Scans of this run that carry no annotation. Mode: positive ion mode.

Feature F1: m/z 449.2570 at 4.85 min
{"mz_array": [449.2607, 447.2972, 433.1877, 432.2517, 431.2514, 429.2261, 413.2430, 411.0691, 397.4500, 357.1910, 355.2798, 327.1629, 289.1523, 257.0618, 245.1551, 243.1945, 241.1714, 229.1423, 223.1571, 221.1562, 215.1403, 177.1255, 133.0844, 133.0652, 126.1044, 121.1029, 121.0409, 101.0605],
 "intensity_array": [100, 2, 4, 4, 29, 3, 3, 3, 3, 3, 3, 3, 3, 3, 4, 3, 3, 2, 3, 4, 3, 3, 3, 3, 4, 3, 4, 3]}

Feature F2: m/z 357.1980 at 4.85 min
{"mz_array": [355.2857, 355.2098, 342.1916, 340.2457, 339.1981, 338.2274, 323.1981, 321.2073, 321.1437, 317.2093, 314.8268, 306.7463, 305.0052, 296.2254, 295.1407, 293.2081, 271.1974, 258.1380, 209.1240, 103.0357],
 "intensity_array": [21, 79, 45, 46, 74, 43, 55, 34, 73, 53, 57, 88, 20, 100, 34, 77, 69, 59, 80, 65]}

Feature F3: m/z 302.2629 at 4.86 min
{"mz_array": [302.2659, 286.2610, 285.2614, 284.2565, 275.2154, 270.0355, 269.2810, 268.2719, 268.2343, 267.2472, 267.1946, 266.2468, 264.2274, 249.2157, 246.2189, 237.2346, 236.2347, 224.2040, 222.0336, 221.2223, 201.0883, 200.1980, 183.1792, 179.0925, 155.1497, 147.0843, 109.0957, 95.0873],
 "intensity_array": [26, 3, 5, 11, 2, 2, 2, 2, 3, 16, 3, 100, 2, 2, 5, 3, 17, 2, 2, 2, 2, 4, 2, 2, 2, 2, 2, 2]}

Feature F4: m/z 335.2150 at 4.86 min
{"mz_array": [317.2135, 307.2262, 299.2150, 290.2207, 289.2169, 287.2041, 275.2289, 273.2279, 272.2066, 271.2045, 253.2048, 253.1838, 231.1400, 211.1921, 203.1420, 201.1642, 197.1286, 185.1314, 183.1198, 171.1137, 169.0968, 155.0805, 151.1045, 149.0633, 145.1173, 136.1197, 113.0964, 95.0835],
 "intensity_array": [30, 22, 7, 7, 52, 6, 6, 10, 27, 100, 8, 6, 10, 6, 10, 7, 16, 31, 8, 10, 12, 8, 6, 6, 7, 6, 20, 6]}

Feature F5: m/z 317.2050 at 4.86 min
{"mz_array": [315.2347, 315.1936, 301.2141, 299.2132, 281.1569, 280.1730, 273.2210, 272.2101, 271.2104, 261.1453, 257.2231, 257.1475, 255.2186, 255.2010, 254.1890, 253.1877, 215.1430, 211.1444, 203.1434, 200.1203, 189.1211, 182.1069, 165.1275, 154.1316, 152.0678, 139.1079, 123.0816, 121.0634],
 "intensity_array": [14, 38, 41, 20, 13, 13, 21, 33, 100, 13, 14, 16, 16, 18, 14, 36, 15, 15, 14, 18, 14, 14, 18, 17, 16, 16, 13, 16]}

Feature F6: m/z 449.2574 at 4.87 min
{"mz_array": [449.2620, 447.2500, 447.2104, 435.2572, 432.2628, 431.2513, 429.2371, 413.2655, 413.2321, 410.1385, 385.0949, 385.0370, 363.7041, 287.1819, 265.1592, 246.1102, 174.0393, 165.1090, 145.1030, 141.1233, 140.0645, 133.0971, 121.0420, 117.0964, 113.0180, 103.0411, 101.0560, 88.0443],
 "intensity_array": [100, 4, 5, 6, 6, 14, 4, 8, 5, 4, 4, 4, 5, 4, 4, 5, 4, 5, 5, 4, 4, 4, 8, 4, 4, 5, 4, 4]}

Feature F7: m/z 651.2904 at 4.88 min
{"mz_array": [651.2997, 649.4523, 649.3798, 635.3796, 612.3102, 572.4054, 571.3998, 570.4194, 551.3656, 550.3600, 528.4218, 523.3092, 473.1432, 446.3444, 429.1118, 427.1847, 385.0993, 353.2287, 326.1284, 240.0947, 228.1255, 218.1068, 217.0891, 198.1172, 193.0475, 177.1101, 133.0849, 89.0558],
 "intensity_array": [100, 9, 14, 10, 10, 27, 26, 9, 13, 27, 12, 9, 15, 10, 14, 9, 10, 13, 10, 12, 12, 9, 10, 10, 16, 22, 22, 10]}

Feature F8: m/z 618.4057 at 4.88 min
{"mz_array": [618.4086, 612.2430, 558.0139, 520.3334, 518.3497, 459.2736, 448.2303, 408.1976, 395.9619, 352.9469, 284.1419, 269.9304, 266.1548, 263.9456, 261.1240, 256.1937, 237.0737, 233.0702, 194.0441, 193.0450, 178.1229, 177.1149, 175.1285, 146.0951, 133.0863, 118.0851, 103.0604, 89.0575],
 "intensity_array": [37, 36, 59, 38, 32, 33, 33, 33, 41, 42, 47, 36, 37, 35, 35, 33, 44, 38, 38, 100, 40, 54, 36, 55, 43, 46, 33, 54]}

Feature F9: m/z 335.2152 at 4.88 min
{"mz_array": [318.2177, 317.2107, 308.2276, 307.2265, 299.1990, 290.2175, 289.2146, 273.2192, 272.2104, 271.2056, 261.2192, 254.2032, 253.1925, 243.2092, 203.1437, 201.1614, 199.1509, 198.1372, 197.1318, 187.1462, 186.1330, 185.1317, 175.1491, 173.1317, 169.1014, 147.1185, 145.0999, 113.0953],
 "intensity_array": [9, 30, 9, 36, 6, 9, 50, 11, 19, 100, 5, 5, 18, 5, 4, 14, 7, 4, 10, 7, 5, 14, 9, 8, 5, 6, 7, 21]}

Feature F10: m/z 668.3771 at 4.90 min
{"mz_array": [588.4266, 480.1560, 444.1611, 424.2381, 404.1329, 403.1339, 402.1514, 401.1452, 399.1161, 398.1317, 382.1638, 381.1183, 380.1121, 374.0856, 362.1036, 357.2758, 353.2210, 317.2070, 300.1591, 211.9274, 211.2014, 206.0538, 193.9218, 176.0716, 133.0834, 121.0651, 113.9618, 89.0588],
 "intensity_array": [61, 20, 36, 16, 20, 100, 19, 16, 16, 36, 17, 20, 68, 16, 25, 47, 15, 16, 35, 52, 18, 27, 37, 20, 23, 19, 33, 23]}

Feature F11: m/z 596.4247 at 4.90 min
{"mz_array": [596.4232, 574.4027, 514.4341, 475.3197, 349.1212, 347.1872, 336.0796, 333.1768, 332.2713, 312.1287, 311.2166, 311.1308, 308.0571, 299.0584, 292.0612, 290.1493, 282.1957, 267.0762, 245.1223, 237.0800, 193.0456, 190.1073, 149.0242, 147.0990, 125.0587, 120.9538, 109.1011, 89.0548],
 "intensity_array": [82, 26, 41, 23, 37, 32, 21, 33, 35, 100, 25, 100, 23, 22, 29, 21, 28, 23, 24, 38, 65, 25, 31, 37, 21, 21, 23, 26]}

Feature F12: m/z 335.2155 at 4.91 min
{"mz_array": [335.2196, 333.2110, 319.2204, 318.2140, 317.2105, 316.1957, 308.2288, 307.2272, 299.2005, 290.2177, 289.2145, 287.1935, 273.2178, 272.2048, 271.2052, 253.1913, 243.2085, 227.1799, 203.1409, 201.1684, 195.1206, 193.1192, 179.1387, 173.1318, 171.1190, 169.0961, 147.1136, 113.0957],
 "intensity_array": [86, 4, 6, 19, 100, 4, 4, 8, 5, 6, 29, 6, 10, 15, 57, 16, 10, 6, 4, 6, 8, 4, 4, 7, 5, 5, 5, 4]}

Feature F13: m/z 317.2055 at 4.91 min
{"mz_array": [317.2095, 315.1919, 300.2018, 299.1997, 289.2164, 273.2070, 273.1808, 272.2027, 271.2029, 271.1684, 259.1946, 256.1737, 254.1929, 243.2086, 239.1984, 226.2194, 215.1405, 197.1297, 187.0767, 183.1176, 175.1117, 173.1288, 165.1264, 163.1513, 155.0834, 152.1503, 127.1165, 125.0965],
 "intensity_array": [100, 4, 3, 14, 5, 3, 4, 5, 35, 5, 3, 4, 5, 7, 3, 4, 5, 3, 5, 6, 3, 13, 4, 3, 3, 3, 3, 3]}

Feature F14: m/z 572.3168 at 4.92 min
{"mz_array": [559.3460, 471.2860, 410.7845, 393.8053, 388.2033, 332.1807, 331.1672, 330.1693, 309.1858, 306.1792, 291.1393, 290.1421, 289.1429, 289.0986, 256.2742, 225.1044, 219.0266, 207.1355, 193.1159, 173.1018, 162.0959, 159.0990, 147.0994, 133.0889, 122.9425, 120.9542, 90.0615, 83.0461],
 "intensity_array": [4, 5, 3, 4, 3, 4, 4, 28, 5, 3, 8, 17, 100, 4, 4, 3, 4, 7, 4, 5, 4, 3, 4, 10, 4, 9, 4, 3]}

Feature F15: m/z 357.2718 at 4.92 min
{"mz_array": [355.2460, 355.1128, 341.2403, 340.3577, 339.2390, 323.1894, 317.2090, 297.1494, 293.2103, 274.2743, 257.0288, 254.2480, 254.2134, 253.7571, 214.1392, 196.0793, 187.0347, 176.1046, 163.1076, 159.0698, 149.1070, 145.0998, 144.0866, 143.0101, 141.0543, 119.0856, 95.0837, 91.1218],
 "intensity_array": [50, 22, 100, 31, 54, 42, 66, 38, 31, 31, 34, 87, 55, 37, 42, 33, 40, 36, 35, 89, 46, 31, 48, 38, 49, 33, 40, 44]}

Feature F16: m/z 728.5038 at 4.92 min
{"mz_array": [728.5106, 726.4510, 725.4308, 659.3303, 481.3345, 385.0896, 349.1807, 347.2378, 336.2122, 325.1269, 309.2269, 308.2178, 307.2043, 295.2374, 295.2064, 291.2231, 272.2551, 249.1710, 233.1716, 231.1630, 193.0448, 185.1852, 173.1183, 133.0737, 131.0681, 122.0641, 117.0857, 115.0742],
 "intensity_array": [100, 10, 15, 10, 25, 12, 10, 14, 10, 10, 10, 10, 14, 13, 10, 13, 26, 25, 11, 13, 17, 14, 41, 10, 13, 11, 11, 17]}

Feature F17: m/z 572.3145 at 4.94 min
{"mz_array": [527.3052, 497.7681, 494.4013, 369.2527, 337.2257, 332.1649, 330.1687, 312.6942, 307.1107, 291.1450, 290.1454, 289.1422, 286.2784, 285.2845, 281.2454, 266.1699, 255.1782, 252.1291, 240.2276, 239.1451, 213.1128, 206.0552, 197.0425, 181.0838, 177.1106, 146.0877, 120.9536, 89.0573],
 "intensity_array": [3, 3, 3, 3, 3, 5, 13, 4, 3, 4, 7, 100, 3, 6, 3, 3, 3, 3, 3, 3, 3, 13, 3, 4, 5, 3, 21, 3]}

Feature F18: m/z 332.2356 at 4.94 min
{"mz_array": [332.2388, 317.2087, 315.1801, 314.1928, 313.2430, 313.1924, 285.1879, 271.1688, 269.1861, 259.2123, 257.1838, 233.1163, 225.1654, 206.1347, 191.1460, 188.1286, 185.1340, 177.0518, 176.9935, 171.1137, 170.0998, 168.1574, 159.1185, 153.1295, 123.0803, 120.9541, 98.9826, 95.0833],
 "intensity_array": [82, 17, 24, 24, 16, 21, 49, 26, 25, 18, 18, 19, 20, 27, 20, 100, 20, 22, 19, 27, 17, 24, 16, 18, 20, 16, 19, 26]}

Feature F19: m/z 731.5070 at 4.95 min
{"mz_array": [731.5084, 729.5222, 713.4871, 625.3911, 601.4048, 539.3617, 481.3267, 469.2971, 466.2096, 372.2439, 335.2695, 308.2090, 289.1780, 273.2606, 272.2519, 249.1718, 231.1453, 212.1295, 206.0484, 191.1272, 175.1305, 175.1116, 173.1003, 133.0840, 117.0891, 115.0754, 99.0789, 87.0449],
 "intensity_array": [100, 25, 19, 17, 15, 14, 23, 20, 15, 15, 15, 19, 19, 14, 37, 31, 17, 17, 20, 36, 17, 16, 20, 50, 20, 22, 14, 19]}

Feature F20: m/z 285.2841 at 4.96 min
{"mz_array": [242.2339, 241.2329, 240.2307, 201.0541, 183.1726],
 "intensity_array": [1, 17, 100, 2, 2]}

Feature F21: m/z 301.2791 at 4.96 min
{"mz_array": [299.2014, 284.1861, 283.2059, 282.2325, 256.2180, 255.2114, 245.1493, 241.2862, 241.2335, 240.2314, 238.2120, 197.1307, 193.1354, 185.1296, 183.1726, 169.0975, 166.0757, 147.1149, 146.1055, 145.0974, 133.0970, 125.1318, 95.0859, 93.0687],
 "intensity_array": [13, 1, 2, 1, 2, 8, 3, 1, 16, 100, 1, 1, 2, 3, 2, 2, 1, 1, 2, 3, 2, 1, 2, 1]}

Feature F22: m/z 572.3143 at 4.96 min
{"mz_array": [430.1279, 331.1723, 330.2009, 330.1682, 306.1747, 291.1379, 290.1496, 289.1423, 288.9429, 285.2933, 262.1829, 259.2032, 247.1537, 242.1863, 241.1237, 221.1370, 217.1975, 206.0593, 193.1182, 187.1456, 177.1139, 153.0905, 125.0959, 121.0517, 120.9578, 105.0439, 103.0395, 87.0421],
 "intensity_array": [6, 7, 5, 21, 6, 6, 10, 100, 5, 6, 6, 5, 6, 5, 5, 5, 6, 9, 5, 5, 9, 7, 6, 5, 19, 7, 5, 6]}

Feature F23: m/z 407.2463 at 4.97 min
{"mz_array": [407.2518, 405.3371, 405.2752, 390.2491, 389.2423, 388.3070, 388.2513, 349.2043, 347.1891, 327.2322, 284.1428, 271.1881, 251.0181, 235.0491, 229.1614, 209.1310, 189.1464, 181.1018, 177.1228, 175.1470, 169.1093, 167.1425, 139.0506, 135.1194, 122.0386, 121.0375, 111.0421, 101.0593],
 "intensity_array": [100, 5, 5, 12, 28, 4, 5, 3, 4, 4, 6, 4, 3, 7, 5, 4, 4, 5, 4, 4, 8, 7, 8, 5, 4, 8, 12, 5]}

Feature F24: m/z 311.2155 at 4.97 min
{"mz_array": [295.2155, 293.2074, 291.2276, 277.1921, 276.1955, 275.1979, 269.1852, 265.2158, 259.2060, 258.1874, 231.2098, 211.0718, 175.1335, 163.1441, 163.1143, 159.1051, 158.0856, 149.1275, 145.0961, 143.0072, 142.1073, 135.1135, 133.0999, 119.0824, 107.0850, 99.0839, 98.9808, 97.0659],
 "intensity_array": [26, 14, 11, 25, 20, 100, 19, 17, 32, 23, 16, 11, 18, 30, 22, 22, 23, 24, 16, 19, 19, 18, 48, 22, 23, 37, 67, 22]}

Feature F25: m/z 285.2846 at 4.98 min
{"mz_array": [285.2882, 268.1539, 256.9359, 251.1612, 245.1778, 241.2342, 240.2928, 240.2311, 238.2043, 238.1677, 233.2300, 227.0922, 223.1800, 213.1554, 202.0507, 201.0519, 185.1200, 183.1693, 179.1299, 149.0948, 143.0519, 140.1175, 136.0401, 135.0676, 117.0726, 112.0734, 86.0979, 84.0812],
 "intensity_array": [100, 1, 1, 1, 1, 12, 1, 48, 1, 1, 1, 1, 1, 1, 2, 7, 1, 1, 1, 1, 1, 1, 1, 1, 1, 1, 2, 1]}

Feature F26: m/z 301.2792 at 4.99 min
{"mz_array": [299.1938, 284.1707, 276.2608, 273.2229, 257.1899, 255.2078, 255.1339, 254.1931, 253.1942, 241.2374, 240.2306, 240.1881, 239.2370, 229.1449, 211.1439, 201.1617, 201.1228, 185.9793, 180.1595, 177.1600, 173.1304, 165.1565, 161.0935, 146.1013, 142.0732, 139.1124, 137.0878, 81.0364],
 "intensity_array": [17, 7, 7, 6, 12, 9, 9, 8, 7, 24, 100, 6, 6, 6, 7, 6, 7, 6, 7, 11, 8, 8, 9, 8, 9, 12, 8, 8]}

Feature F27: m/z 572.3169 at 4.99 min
{"mz_array": [517.1981, 493.3683, 473.1226, 380.3405, 343.2169, 330.1718, 320.1808, 311.1277, 309.1593, 307.0534, 291.1417, 290.1485, 289.1439, 265.0942, 253.1577, 235.1809, 233.0791, 221.1395, 191.1302, 163.0863, 159.1075, 134.0892, 133.0863, 128.0701, 121.0859, 120.9540, 103.0337, 87.0586],
 "intensity_array": [3, 3, 4, 3, 3, 20, 3, 2, 3, 3, 11, 13, 100, 3, 3, 3, 5, 4, 3, 2, 5, 3, 4, 3, 3, 18, 4, 4]}

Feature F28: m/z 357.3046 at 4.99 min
{"mz_array": [357.3074, 341.2426, 321.1849, 300.3120, 299.1975, 296.3317, 296.2206, 293.2188, 279.2249, 272.7922, 256.2925, 255.2505, 254.2487, 253.1874, 247.2076, 233.0227, 215.2252, 180.1426, 168.1107, 152.0728, 143.1438, 131.0815],
 "intensity_array": [25, 6, 5, 2, 6, 4, 5, 6, 4, 2, 8, 16, 100, 8, 9, 1, 6, 8, 2, 1, 8, 5]}

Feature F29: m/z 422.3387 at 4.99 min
{"mz_array": [422.3442, 420.3526, 420.1219, 360.1716, 344.2137, 340.2799, 330.3010, 320.2944, 308.2070, 300.2810, 299.1979, 287.2709, 286.2820, 249.1669, 242.0735, 241.1423, 228.1086, 226.2274, 213.1022, 191.1394, 189.1344, 186.0621, 178.1510, 177.1118, 162.1123, 141.9480, 139.0478, 109.0946],
 "intensity_array": [100, 14, 8, 6, 9, 6, 6, 9, 7, 8, 8, 6, 11, 8, 8, 6, 8, 11, 6, 9, 11, 9, 11, 7, 7, 8, 9, 8]}

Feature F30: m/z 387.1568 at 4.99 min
{"mz_array": [382.1529, 379.2421, 372.1970, 367.2364, 365.1485, 364.1477, 346.1388, 342.0680, 341.1283, 339.2385, 330.0099, 324.1756, 324.1106, 323.1234, 311.2050, 305.1064, 296.6853, 245.1695, 205.1487, 193.0683, 174.9980, 163.1518, 157.1218, 154.9304, 133.0834, 114.0978, 113.0943, 103.0771],
 "intensity_array": [11, 11, 12, 11, 21, 25, 13, 15, 100, 16, 11, 14, 12, 14, 12, 12, 18, 11, 12, 13, 13, 15, 16, 28, 12, 11, 17, 17]}

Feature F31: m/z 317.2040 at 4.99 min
{"mz_array": [317.2085, 315.1693, 299.2041, 299.1586, 298.2720, 280.2585, 273.2229, 273.1809, 272.2027, 271.1996, 263.1920, 261.1631, 255.2146, 253.0811, 233.1127, 213.1587, 212.2355, 212.2030, 211.1111, 201.1619, 199.1450, 198.1327, 184.0919, 173.1330, 165.1254, 154.0987, 113.0979, 95.0880],
 "intensity_array": [100, 20, 19, 15, 35, 18, 38, 16, 20, 62, 14, 20, 25, 15, 25, 16, 75, 18, 15, 23, 16, 17, 23, 22, 17, 16, 16, 23]}

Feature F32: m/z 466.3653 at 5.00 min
{"mz_array": [466.3711, 464.3993, 464.3642, 451.3920, 410.2743, 375.3302, 374.3285, 344.3225, 335.2228, 332.3190, 316.2824, 298.1815, 297.2604, 294.2046, 287.2800, 286.2719, 273.1735, 268.8406, 226.2518, 220.1477, 218.1311, 180.1005, 177.1256, 171.1348, 128.0734, 123.0826, 120.1099, 117.1258],
 "intensity_array": [100, 5, 4, 2, 2, 3, 13, 2, 2, 3, 2, 3, 2, 3, 2, 16, 3, 2, 2, 3, 2, 3, 3, 2, 2, 2, 3, 2]}

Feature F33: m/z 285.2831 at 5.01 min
{"mz_array": [269.1462, 267.2394, 267.2004, 265.2151, 242.7383, 241.2295, 240.2590, 240.2289, 229.1493, 229.1188, 203.1792, 201.0462, 197.1465, 185.1340, 183.1667, 169.1274, 135.1188, 109.0954],
 "intensity_array": [5, 19, 33, 15, 5, 15, 15, 100, 13, 14, 10, 12, 14, 18, 18, 18, 17, 22]}

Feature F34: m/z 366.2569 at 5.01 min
{"mz_array": [349.2512, 349.2076, 348.2534, 330.1957, 290.1483, 289.2209, 285.2006, 273.1847, 259.2033, 230.0165, 223.1105, 210.1121, 209.1109, 208.1790, 194.1195, 191.0843, 170.0807, 168.0944, 167.1020, 151.1140, 138.1371, 123.1150, 103.0687, 101.0628, 99.0831, 98.9826, 93.0677, 89.0560],
 "intensity_array": [39, 40, 83, 42, 41, 48, 44, 38, 45, 46, 46, 44, 42, 44, 39, 47, 37, 54, 48, 38, 41, 51, 46, 48, 88, 50, 100, 61]}

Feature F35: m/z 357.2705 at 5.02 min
{"mz_array": [357.2758, 355.2233, 355.1750, 341.2076, 327.1598, 317.2017, 312.2213, 311.1832, 295.2256, 295.1693, 254.2449, 251.1657, 250.2022, 239.1959, 235.1200, 197.1913, 173.1365, 155.1236, 121.0959, 95.0838],
 "intensity_array": [31, 42, 20, 27, 28, 100, 37, 25, 14, 40, 96, 24, 10, 31, 20, 34, 29, 29, 40, 47]}

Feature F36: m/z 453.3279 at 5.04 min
{"mz_array": [451.4958, 451.3793, 450.3776, 437.2536, 434.2814, 347.2280, 317.2139, 301.2210, 285.0669, 279.1677, 267.1888, 257.2697, 256.2665, 254.2500, 219.1767, 217.1615, 215.1801, 207.1384, 195.1284, 194.1125, 191.1298, 189.1549, 175.1165, 161.1328, 157.1197, 116.0764, 101.0565, 89.0586],
 "intensity_array": [14, 100, 26, 12, 11, 11, 11, 11, 10, 10, 10, 22, 21, 11, 20, 14, 10, 11, 29, 13, 14, 11, 11, 11, 10, 11, 11, 21]}

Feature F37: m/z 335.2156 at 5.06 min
{"mz_array": [333.2168, 318.2150, 317.2101, 301.2065, 299.2020, 289.2141, 287.2014, 273.2187, 272.2069, 271.2031, 261.1502, 253.1935, 248.1753, 247.1707, 243.2060, 228.1070, 216.1409, 215.1414, 202.1685, 201.1627, 184.1199, 173.0987, 167.1062, 145.0995, 135.1146, 109.0993, 93.0687, 89.0610],
 "intensity_array": [8, 33, 100, 5, 10, 12, 7, 8, 13, 43, 5, 16, 8, 13, 7, 6, 6, 18, 15, 53, 5, 6, 10, 5, 6, 9, 7, 9]}

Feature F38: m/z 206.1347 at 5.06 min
{"mz_array": [206.1373, 188.1335, 171.1146, 170.1165, 103.0760, 103.0564, 102.0530],
 "intensity_array": [100, 13, 3, 4, 7, 5, 5]}

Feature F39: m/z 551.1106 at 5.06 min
{"mz_array": [533.3261, 533.1130, 510.4496, 415.2476, 405.7602, 385.0849, 374.3202, 371.2580, 371.2267, 350.2086, 337.2259, 329.1085, 327.2007, 299.1739, 295.1908, 283.1760, 265.1697, 264.1856, 239.1530, 220.1435, 193.0507, 150.0260, 149.0190, 133.0854, 119.0934, 103.0361, 89.0567, 87.0787],
 "intensity_array": [13, 14, 11, 16, 13, 16, 14, 13, 28, 12, 11, 11, 22, 11, 20, 27, 17, 16, 17, 13, 100, 12, 21, 30, 13, 13, 11, 11]}

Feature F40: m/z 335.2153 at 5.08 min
{"mz_array": [333.1979, 332.2654, 318.2097, 317.2523, 317.2102, 300.2903, 289.2702, 289.2164, 287.2071, 271.2063, 261.1496, 253.1918, 248.1697, 247.1691, 229.1575, 202.1683, 201.1616, 199.1411, 185.1357, 181.1121, 177.0944, 171.1209, 170.1053, 167.1021, 133.0815, 120.9544, 115.0740, 89.0597],
 "intensity_array": [11, 6, 13, 7, 31, 7, 5, 20, 10, 52, 6, 19, 12, 24, 11, 20, 100, 6, 5, 5, 5, 7, 7, 11, 6, 6, 6, 13]}

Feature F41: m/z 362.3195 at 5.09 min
{"mz_array": [360.3108, 345.2490, 345.1958, 317.2073, 317.1517, 315.2587, 302.1791, 301.1766, 300.2453, 293.2092, 285.1641, 277.1432, 256.2671, 256.1857, 255.2147, 245.1481, 241.1349, 230.2414, 223.0762, 213.2363, 212.2354, 211.1499, 157.0617, 148.1355, 133.1015, 123.0769, 119.0474, 95.0831],
 "intensity_array": [5, 5, 6, 6, 6, 6, 8, 15, 5, 5, 6, 5, 7, 7, 6, 5, 8, 6, 8, 18, 100, 10, 5, 6, 7, 7, 5, 6]}

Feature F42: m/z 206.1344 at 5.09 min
{"mz_array": [206.1360, 189.1611, 188.1304, 170.1174, 123.1094, 121.1005, 110.0980, 102.0487],
 "intensity_array": [100, 3, 20, 7, 1, 3, 1, 3]}

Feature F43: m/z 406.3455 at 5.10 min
{"mz_array": [406.3509, 404.2615, 399.0312, 395.1198, 389.2838, 389.2444, 372.0959, 364.2656, 332.2133, 323.1121, 299.1757, 229.1456, 223.1409, 213.2415, 212.2375, 212.2005, 201.0391, 195.1191, 193.9169, 191.9610, 191.0661, 189.1151, 176.1165, 166.1201, 141.1232, 141.0846, 108.0748, 103.0407],
 "intensity_array": [100, 1, 1, 1, 1, 2, 2, 1, 1, 1, 1, 1, 1, 4, 12, 1, 1, 1, 1, 1, 1, 1, 1, 1, 1, 1, 1, 1]}

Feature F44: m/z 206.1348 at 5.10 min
{"mz_array": [206.1380, 189.1312, 188.1270, 171.1243, 170.1155, 126.0908, 102.0553, 76.0737],
 "intensity_array": [100, 7, 20, 6, 10, 4, 8, 11]}

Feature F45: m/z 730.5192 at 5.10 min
{"mz_array": [712.5257, 653.5380, 652.4973, 558.3563, 544.3298, 520.3793, 516.3282, 507.4226, 506.3977, 484.3402, 463.3949, 462.3842, 453.7941, 432.3681, 430.3466, 419.3464, 418.3525, 415.2668, 386.3144, 352.2263, 270.2768, 264.1762, 263.1570, 238.2484, 237.0722, 176.1152, 159.0995, 133.0835],
 "intensity_array": [34, 24, 29, 35, 23, 24, 25, 63, 38, 38, 48, 100, 27, 22, 22, 32, 23, 29, 23, 26, 30, 51, 23, 25, 22, 34, 23, 23]}

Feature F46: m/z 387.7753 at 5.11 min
{"mz_array": [365.2654, 364.1472, 362.2816, 360.1444, 359.1304, 348.2699, 343.1226, 342.1399, 341.1283, 334.2538, 330.8374, 323.1207, 313.1159, 305.1053, 304.2484, 242.2074, 236.1725, 172.9411, 160.0947, 154.9371, 152.0701, 146.1060, 136.9184, 133.0754, 130.0832, 119.0872, 115.0745, 101.0552],
 "intensity_array": [15, 23, 26, 16, 16, 22, 16, 16, 100, 46, 15, 50, 15, 56, 23, 21, 15, 18, 17, 22, 15, 16, 31, 28, 15, 16, 19, 17]}

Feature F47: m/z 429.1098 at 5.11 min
{"mz_array": [409.3083, 385.0915, 383.2595, 382.1542, 372.2216, 366.1497, 365.1558, 364.1453, 359.1334, 346.1513, 346.1266, 342.1292, 341.1284, 328.2209, 324.1226, 323.1161, 305.1103, 266.1712, 203.1255, 196.0966, 189.1260, 186.1062, 136.9199, 133.0815, 133.0635, 131.0657, 121.0628, 89.0603],
 "intensity_array": [12, 13, 13, 31, 13, 15, 19, 100, 22, 13, 13, 16, 75, 13, 13, 53, 47, 13, 13, 18, 14, 24, 14, 32, 15, 13, 16, 73]}

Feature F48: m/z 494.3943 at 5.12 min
{"mz_array": [478.2934, 476.2484, 325.6640, 307.1969, 284.1678, 279.2327, 275.1617, 271.2173, 254.2505, 253.1580, 237.1901, 225.1455, 217.1026, 212.2358, 210.1817, 199.1298, 183.1817, 169.1506, 167.0757, 163.0751, 143.0991, 133.0840, 125.1132, 124.0779, 117.0889, 97.0619, 95.0645, 89.0571],
 "intensity_array": [10, 11, 11, 13, 12, 10, 13, 13, 13, 12, 10, 15, 11, 100, 16, 23, 14, 12, 16, 13, 16, 32, 18, 11, 14, 14, 11, 26]}

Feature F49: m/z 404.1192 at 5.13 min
{"mz_array": [398.1250, 380.1167, 373.0991, 372.0953, 346.1086, 344.1060, 343.2589, 339.0943, 329.0812, 316.1051, 295.1544, 287.1639, 277.1448, 250.2209, 237.1177, 237.0883, 229.1407, 227.1957, 212.2330, 211.9267, 209.0986, 200.0279, 193.9281, 183.0525, 154.9304, 127.0358, 125.9828, 113.9659],
 "intensity_array": [10, 45, 38, 100, 11, 29, 11, 11, 24, 9, 10, 10, 13, 9, 9, 10, 11, 9, 13, 12, 9, 9, 12, 11, 10, 10, 9, 9]}

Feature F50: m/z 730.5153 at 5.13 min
{"mz_array": [730.5219, 728.9226, 728.5412, 712.3874, 656.3808, 636.3763, 593.3633, 586.5866, 462.3792, 461.4863, 460.4858, 446.1979, 441.2699, 413.1842, 372.1933, 361.2673, 306.1852, 289.1509, 264.1943, 233.1440, 232.2534, 231.2466, 231.1122, 230.2488, 203.1255, 193.0481, 177.1067, 134.0938],
 "intensity_array": [100, 18, 21, 24, 29, 22, 22, 18, 21, 32, 60, 20, 20, 18, 22, 20, 20, 20, 20, 18, 18, 73, 25, 57, 18, 18, 18, 21]}

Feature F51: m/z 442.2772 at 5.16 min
{"mz_array": [424.2510, 404.1278, 403.1777, 380.1142, 373.2354, 364.3427, 362.3757, 362.3262, 340.3169, 338.3069, 334.1852, 331.2394, 322.3108, 300.1567, 277.1510, 251.1522, 239.1166, 230.2463, 212.2380, 211.9293, 193.9164, 189.1659, 163.1020, 147.1016, 141.0891, 138.0906, 115.0666, 113.9640],
 "intensity_array": [19, 24, 26, 79, 22, 19, 29, 100, 96, 28, 29, 22, 56, 26, 26, 19, 27, 63, 90, 21, 19, 23, 19, 20, 30, 28, 22, 20]}

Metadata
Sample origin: Homo sapiens
Instrument: maXis
Preparation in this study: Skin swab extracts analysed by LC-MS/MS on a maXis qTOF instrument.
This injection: material: skin swab extract
Title: skin swabs
Keywords: skin swabs, lesions
